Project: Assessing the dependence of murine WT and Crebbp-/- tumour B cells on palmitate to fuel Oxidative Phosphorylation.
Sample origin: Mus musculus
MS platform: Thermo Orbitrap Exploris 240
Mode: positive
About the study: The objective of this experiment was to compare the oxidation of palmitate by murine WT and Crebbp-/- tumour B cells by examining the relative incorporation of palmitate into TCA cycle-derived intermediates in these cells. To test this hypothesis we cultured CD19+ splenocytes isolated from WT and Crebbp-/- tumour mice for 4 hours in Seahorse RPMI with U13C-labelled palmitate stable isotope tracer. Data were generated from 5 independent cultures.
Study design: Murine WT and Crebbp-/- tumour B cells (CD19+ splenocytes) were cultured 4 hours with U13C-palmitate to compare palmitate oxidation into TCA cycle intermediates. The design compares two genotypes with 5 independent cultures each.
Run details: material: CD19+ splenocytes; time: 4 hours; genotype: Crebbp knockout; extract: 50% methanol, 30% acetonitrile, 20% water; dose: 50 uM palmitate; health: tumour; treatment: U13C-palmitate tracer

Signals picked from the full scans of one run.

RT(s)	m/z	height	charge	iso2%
105	634.271	9.0e4	-	-
106	178.123	4.2e5	-	-
106	105.074	4.1e5	-	-
106	550.709	1.8e5	-	-
106	212.109	1.6e5	-	-
106	371.358	1.4e5	-	-
106	236.081	9.7e4	-	-
106	719.410	6.8e4	-	-
106	203.085	6.7e4	-	-
106	806.677	6.4e4	-	-
106	839.564	5.5e4	-	-
107	656.253	1.0e6	1	15
107	339.621	2.7e5	-	-
107	613.866	1.3e5	2	-
107	212.054	1.2e5	-	-
107	291.069	1.1e5	-	-
107	445.667	1.0e5	-	-
107	212.074	9.0e4	-	-
107	146.980	8.1e4	-	-
107	290.035	7.3e4	-	-
107	282.279	7.0e4	-	-
107	237.076	6.5e4	-	-
108	113.090	1.6e5	-	-
108	173.100	1.4e5	-	-
108	405.173	1.2e5	-	-
108	199.169	6.1e4	-	-
109	315.159	1.1e6	1	7
109	250.051	1.1e6	-	-
109	144.982	1.6e5	-	-
109	427.154	1.3e5	-	-
109	719.912	9.5e4	-	-
109	396.216	8.5e4	-	-
109	225.124	5.3e4	-	-
110	192.138	1.0e6	-	-
110	371.316	2.6e5	-	-
110	592.386	7.6e4	-	-
110	239.106	7.5e5	-	-
110	218.139	2.9e5	-	-
110	256.059	9.0e4	-	-
110	824.655	8.9e4	-	-
110	422.184	5.5e4	-	-
111	838.560	9.9e4	-	-
111	725.532	6.2e4	-	-
112	235.077	5.4e4	-	-
113	186.132	1.9e5	-	-
113	219.142	1.5e5	-	-
113	261.088	1.4e5	-	-
113	450.194	1.4e5	-	-
113	388.342	1.0e5	-	-
113	840.575	8.9e4	1	-
113	240.109	7.7e4	-	-
113	271.227	7.0e4	-	-
113	766.574	6.9e4	-	-
113	234.069	5.9e4	-	-
113	168.096	5.2e4	-	-
114	812.655	3.1e5	-	-
114	181.026	2.8e5	-	-
114	416.396	7.1e4	-	-
114	372.319	6.6e4	-	-
114	472.176	5.9e4	-	-
114	149.023	5.7e4	-	-
115	522.356	1.7e5	-	-
115	274.274	1.1e5	-	-
115	510.356	1.1e5	-	-
115	381.298	1.0e5	-	-
115	239.149	9.1e4	-	-
115	343.296	8.7e4	-	-
115	822.623	8.0e4	-	-
115	786.656	6.6e4	-	-
115	226.107	6.3e4	-	-
115	179.126	5.2e4	-	-
117	326.378	5.6e5	1	-
117	96.045	1.8e5	-	-
117	134.081	1.0e5	-	-
117	775.636	7.8e4	-	-
117	299.258	5.5e4	-	-
119	110.060	1.4e5	-	-
119	789.547	8.9e4	-	-
119	119.070	5.4e4	-	-
120	198.052	1.1e5	-	-
120	116.071	5.4e4	-	-
121	85.076	4.9e5	-	-
121	103.087	4.2e5	-	-
121	98.071	3.2e5	-	-
121	74.060	3.1e5	-	-
121	101.071	1.3e5	-	-
121	509.185	1.1e5	-	-
121	812.544	9.8e4	-	-
121	340.123	5.4e4	-	-
121	814.663	5.3e4	-	-
122	298.097	4.5e5	1	-
122	170.092	5.9e4	-	-
122	246.170	5.3e4	-	-
123	188.092	1.6e5	-	-
126	139.050	5.5e4	-	-
128	332.331	6.0e4	-	-
130	762.528	8.1e4	-	-
134	212.090	1.9e5	-	-
135	269.248	7.9e4	-	-
135	486.281	1.2e5	-	-
